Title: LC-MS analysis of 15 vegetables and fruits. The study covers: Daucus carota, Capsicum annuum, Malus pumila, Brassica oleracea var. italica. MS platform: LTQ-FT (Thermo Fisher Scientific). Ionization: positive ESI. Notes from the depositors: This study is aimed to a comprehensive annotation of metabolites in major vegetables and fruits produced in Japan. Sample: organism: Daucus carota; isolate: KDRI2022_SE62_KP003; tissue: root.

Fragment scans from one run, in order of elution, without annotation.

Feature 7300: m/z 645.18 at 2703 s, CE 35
#Mass Height
601.19 100.0
627.15 34.4
583.15 11.2
397.22 10.3
597.27 7.5
615.18 6.6
571.30 4.6

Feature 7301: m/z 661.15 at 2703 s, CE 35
#Mass Height
617.17 100.0
643.16 20.7
631.25 10.7
413.03 8.8
499.20 6.2
482.07 6.0
624.95 5.5
587.17 5.2

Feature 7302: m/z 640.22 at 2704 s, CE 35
#Mass Height
605.98 100.0
622.97 64.0
478.43 26.4
629.19 20.6
633.01 13.8
623.93 13.6
419.07 13.4
442.57 13.0
595.32 11.9
631.93 10.4

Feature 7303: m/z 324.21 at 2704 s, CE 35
#Mass Height
268.10 100.0

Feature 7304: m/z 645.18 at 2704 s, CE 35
#Mass Height
602.14 100.0
628.19 36.0
601.23 31.9
584.26 12.8
616.03 9.6
627.09 8.7
398.09 7.2
572.13 7.1
397.19 6.8
380.22 6.6

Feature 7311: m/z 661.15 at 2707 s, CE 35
#Mass Height
617.16 100.0
643.17 25.3
631.15 11.6
616.55 7.4
480.94 6.4
413.05 5.8
587.14 5.4

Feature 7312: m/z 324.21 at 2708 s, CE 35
#Mass Height
268.16 100.0

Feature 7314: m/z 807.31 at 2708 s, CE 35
#Mass Height
600.88 100.0
763.22 65.4
421.98 64.3
713.22 54.3
789.39 45.1
700.48 39.3
777.85 38.6
697.75 34.2
541.17 34.0
672.15 32.7

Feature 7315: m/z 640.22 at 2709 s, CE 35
#Mass Height
606.00 100.0
632.34 30.4
622.64 28.5
623.27 28.4
627.61 27.6
576.40 21.5
247.42 20.1
393.38 16.8
357.12 16.2
544.40 12.8

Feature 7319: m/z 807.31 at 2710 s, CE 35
#Mass Height
774.69 100.0
789.08 38.8
748.31 33.6
763.25 27.7
786.60 26.9
713.88 23.8
558.66 22.5
686.37 19.2
659.43 14.6
693.33 13.9

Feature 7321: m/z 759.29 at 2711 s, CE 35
#Mass Height
716.04 100.0
741.50 82.1
686.23 71.6
740.59 69.9
640.82 66.9
661.03 52.8
534.82 47.1
648.09 41.1
538.04 39.0
715.32 37.8

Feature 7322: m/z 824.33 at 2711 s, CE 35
#Mass Height
806.35 100.0
742.17 87.0
716.47 61.9
779.32 56.2
576.03 50.7
558.34 37.9
655.50 34.0
814.40 30.8
528.09 30.6
608.16 30.0

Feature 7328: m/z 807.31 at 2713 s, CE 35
#Mass Height
789.10 100.0
779.19 91.6
719.44 65.7
762.83 64.3
474.46 48.2
627.40 41.4
748.98 39.5
672.84 35.1
732.24 35.0
609.20 34.7

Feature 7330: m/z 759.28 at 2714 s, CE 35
#Mass Height
721.97 100.0
741.02 81.2
715.44 60.2
692.67 35.1
661.00 28.3
701.33 26.7
723.03 21.5
369.37 18.0
687.31 17.5
744.37 16.0

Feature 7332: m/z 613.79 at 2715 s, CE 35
#Mass Height
595.12 100.0
450.99 80.9
435.36 62.6
552.02 62.5
595.89 58.9
318.60 33.5
548.25 32.9
599.15 32.9
485.26 28.7
555.16 27.2

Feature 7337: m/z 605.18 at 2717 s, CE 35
#Mass Height
357.13 100.0
339.14 8.5
586.94 5.8
557.26 5.7

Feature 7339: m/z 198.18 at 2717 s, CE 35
#Mass Height
82.81 100.0
96.89 88.5
121.01 59.5
180.04 53.4
68.84 50.6
80.89 49.6
94.89 47.8
107.01 46.2
99.84 37.0
92.94 31.0

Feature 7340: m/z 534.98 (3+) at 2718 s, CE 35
#Mass Height
702.07 100.0
468.42 59.0
173.02 5.0

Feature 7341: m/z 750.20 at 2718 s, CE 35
#Mass Height
733.23 100.0
719.11 79.1
734.85 71.3
738.68 62.5
365.25 58.0
731.78 50.5
704.58 48.9
683.91 45.5
705.36 43.3
585.31 42.3

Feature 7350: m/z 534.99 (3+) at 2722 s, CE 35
#Mass Height
701.94 100.0
468.49 94.9
702.56 65.6
173.01 7.7
200.93 7.4

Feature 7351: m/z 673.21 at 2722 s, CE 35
#Mass Height
609.48 100.0
656.38 64.4
614.23 41.5
655.53 28.9
652.74 28.1
628.98 27.7
459.04 26.4
654.73 19.8
549.32 17.1
635.02 14.0

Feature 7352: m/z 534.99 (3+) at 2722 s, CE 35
#Mass Height
702.13 100.0
468.42 60.7
200.97 4.7

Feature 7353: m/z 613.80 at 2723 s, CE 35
#Mass Height
595.23 100.0
433.15 15.6
604.89 15.4
569.38 14.1
565.89 13.2
483.83 11.3
451.43 11.1
565.03 10.8
595.92 10.7
579.43 10.4

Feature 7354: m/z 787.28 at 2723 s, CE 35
#Mass Height
746.22 100.0
565.17 87.8
685.63 78.8
458.58 77.7
776.93 76.9
742.87 75.1
539.18 70.9
743.80 63.8
725.10 54.4
658.38 50.7

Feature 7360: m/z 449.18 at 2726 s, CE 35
#Mass Height
287.09 100.0

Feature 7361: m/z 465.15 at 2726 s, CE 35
#Mass Height
303.11 100.0
421.16 20.3
447.36 17.6
449.22 13.2
456.26 13.0
446.45 9.8
295.15 8.7
261.60 5.5
346.37 5.5
419.11 5.3

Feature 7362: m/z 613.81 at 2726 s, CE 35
#Mass Height
596.54 100.0
606.37 67.8
595.89 65.7
480.00 64.2
484.34 61.3
567.55 58.7
594.96 57.5
466.78 53.4
433.39 51.6
550.34 48.0

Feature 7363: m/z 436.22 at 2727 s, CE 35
#Mass Height
390.98 100.0
401.11 95.5
417.33 95.1
418.26 61.0
231.07 36.3
248.98 35.9
135.00 20.0
419.21 18.6
237.09 16.0
383.22 15.7

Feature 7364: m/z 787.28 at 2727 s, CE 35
#Mass Height
769.47 100.0
777.93 82.5
739.93 53.4
331.19 47.7
730.97 46.9
582.12 43.6
637.86 31.8
529.91 31.5
409.21 31.1
506.85 29.7

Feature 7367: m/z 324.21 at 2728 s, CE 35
#Mass Height
268.12 100.0

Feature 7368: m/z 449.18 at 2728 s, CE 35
#Mass Height
287.10 100.0

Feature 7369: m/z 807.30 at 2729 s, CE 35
#Mass Height
763.36 100.0
729.44 70.2
789.52 65.1
585.21 64.8
775.97 62.9
788.64 62.3
678.38 51.8
260.34 39.0
676.20 36.3
281.18 35.4

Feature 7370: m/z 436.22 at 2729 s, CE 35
#Mass Height
390.90 100.0
401.26 89.5
417.33 66.5
248.94 45.7
135.01 38.2
418.27 36.3
400.64 34.6
383.01 22.6
365.23 18.7
372.60 17.3

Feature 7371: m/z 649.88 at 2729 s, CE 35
#Mass Height
492.57 100.0
605.42 79.3
631.33 59.1
612.01 28.1
548.97 27.9
450.25 22.5
632.27 21.8
614.10 21.7
355.20 20.6
587.46 19.9

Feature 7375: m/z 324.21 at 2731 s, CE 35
#Mass Height
268.13 100.0

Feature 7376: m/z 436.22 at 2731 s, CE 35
#Mass Height
401.13 100.0
390.81 44.1
248.94 32.8
134.93 29.2
417.45 27.5
383.06 20.0
418.39 19.4
365.13 11.9
354.84 6.9
230.96 6.4

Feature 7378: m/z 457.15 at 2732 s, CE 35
#Mass Height
413.19 100.0
439.19 78.1
305.05 31.3
448.44 15.4
440.26 9.0
297.06 8.1
399.38 7.5
427.40 6.2
311.34 6.0
289.04 6.0

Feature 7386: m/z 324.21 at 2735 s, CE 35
#Mass Height
268.10 100.0

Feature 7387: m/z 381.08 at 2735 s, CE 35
#Mass Height
363.30 100.0
362.46 63.4
335.20 38.9
308.32 26.8
219.03 18.4
241.24 17.5
339.76 16.1
364.01 14.0
278.17 13.7
200.85 12.8

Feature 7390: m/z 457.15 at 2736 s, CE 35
#Mass Height
413.22 100.0
439.26 54.0
447.93 11.7
305.09 9.5
277.28 7.0
295.23 6.8
449.32 6.0
283.15 5.9
244.91 5.3
442.63 5.0

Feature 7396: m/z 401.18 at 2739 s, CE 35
#Mass Height
383.11 100.0
371.14 63.4
365.11 34.5
392.75 25.1
237.03 22.7
261.23 18.3
384.22 14.1
357.13 8.3
347.07 8.2
353.10 6.5

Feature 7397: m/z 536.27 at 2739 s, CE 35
#Mass Height
518.33 100.0
468.71 24.4
358.49 15.6
188.90 15.2
433.17 15.1
472.41 12.6
455.16 12.1
482.21 11.6
394.34 11.3
464.68 11.1

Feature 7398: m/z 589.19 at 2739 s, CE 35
#Mass Height
559.09 100.0
323.15 39.6
311.15 30.1
523.14 23.1
541.37 20.8
571.08 15.4
347.26 10.7
570.24 10.2
335.28 9.4
419.26 9.1

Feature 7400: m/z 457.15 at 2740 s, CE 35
#Mass Height
413.21 100.0
439.22 71.9
289.14 46.1
277.12 12.6
295.12 11.1
371.07 11.0
209.13 8.8
442.73 7.8
456.84 7.7
353.22 5.6

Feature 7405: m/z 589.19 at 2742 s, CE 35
#Mass Height
559.14 100.0
323.20 36.6
311.14 35.5
541.21 29.2
523.20 25.0
335.17 9.4
325.12 7.5
505.16 7.3
401.17 7.3
347.12 6.9

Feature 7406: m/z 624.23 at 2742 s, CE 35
#Mass Height
589.07 100.0
559.05 65.9
588.43 14.8
541.10 14.5
523.23 14.1
311.08 10.3
323.04 7.9
605.82 6.2

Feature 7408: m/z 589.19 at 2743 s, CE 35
#Mass Height
560.22 100.0
559.09 29.1
324.30 25.4
312.22 24.8
542.28 23.0
323.42 22.1
572.05 21.6
311.16 15.2
506.21 12.6
524.20 11.3

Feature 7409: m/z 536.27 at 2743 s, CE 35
#Mass Height
503.03 100.0
518.27 90.1
235.15 87.5
445.53 59.3
499.76 51.9
519.13 51.0
526.78 48.8
437.07 48.7
281.24 48.3
270.21 46.5

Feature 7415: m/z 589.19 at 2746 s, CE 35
#Mass Height
559.13 100.0
323.09 45.1
311.10 31.2
541.19 29.8
523.15 21.1
505.25 10.6
401.17 8.9
341.00 6.5
335.25 6.3
419.18 6.3

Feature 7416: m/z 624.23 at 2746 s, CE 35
#Mass Height
588.93 100.0
559.08 67.3
541.16 17.6
311.08 13.7
523.21 12.0
323.18 7.6
340.84 4.7

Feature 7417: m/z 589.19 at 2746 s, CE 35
#Mass Height
560.09 100.0
559.00 32.0
312.14 22.1
542.15 21.3
311.07 21.2
324.20 19.1
524.23 18.3
323.20 16.3
572.27 14.7
523.23 10.1

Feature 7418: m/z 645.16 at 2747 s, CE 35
#Mass Height
601.07 100.0
627.22 37.8
559.14 6.6

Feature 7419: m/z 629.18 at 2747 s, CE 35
#Mass Height
585.24 100.0
611.13 68.2
543.23 18.5
567.25 10.4
581.20 9.8
525.15 5.7
599.25 4.5

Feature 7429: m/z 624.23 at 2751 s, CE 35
#Mass Height
588.89 100.0
559.22 61.5
541.12 14.4
311.05 12.3
523.19 10.2
323.15 8.2
558.59 6.4
340.92 4.5

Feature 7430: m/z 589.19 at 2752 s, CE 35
#Mass Height
560.17 100.0
559.14 50.4
323.11 45.7
324.15 28.6
311.21 23.9
542.22 21.1
524.10 19.3
312.22 19.2
523.14 13.9
571.38 9.2

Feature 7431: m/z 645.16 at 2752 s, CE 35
#Mass Height
601.08 100.0
627.13 42.4
559.21 6.0

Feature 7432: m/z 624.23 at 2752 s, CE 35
#Mass Height
590.09 100.0
560.22 53.7
559.53 25.6
589.44 24.1
524.22 11.0
542.10 10.5
324.12 7.8
341.87 7.2
312.20 6.0
336.09 5.0

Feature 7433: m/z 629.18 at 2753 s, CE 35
#Mass Height
585.19 100.0
611.16 52.5
543.29 16.9
567.22 14.2
581.14 7.8
599.30 4.5

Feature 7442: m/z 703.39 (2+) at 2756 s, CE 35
#Mass Height
659.06 100.0
650.16 48.5
1075.45 24.6
946.41 15.0
818.38 12.5
645.12 11.6
952.47 10.8
1203.56 10.0
1076.49 9.1
947.50 6.2

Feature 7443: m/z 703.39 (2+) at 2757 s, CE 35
#Mass Height
650.16 100.0
658.95 96.4
659.58 63.8
1075.46 34.3
946.40 23.2
645.14 22.4
952.51 17.6
1076.50 16.3
818.37 16.2
947.39 15.1
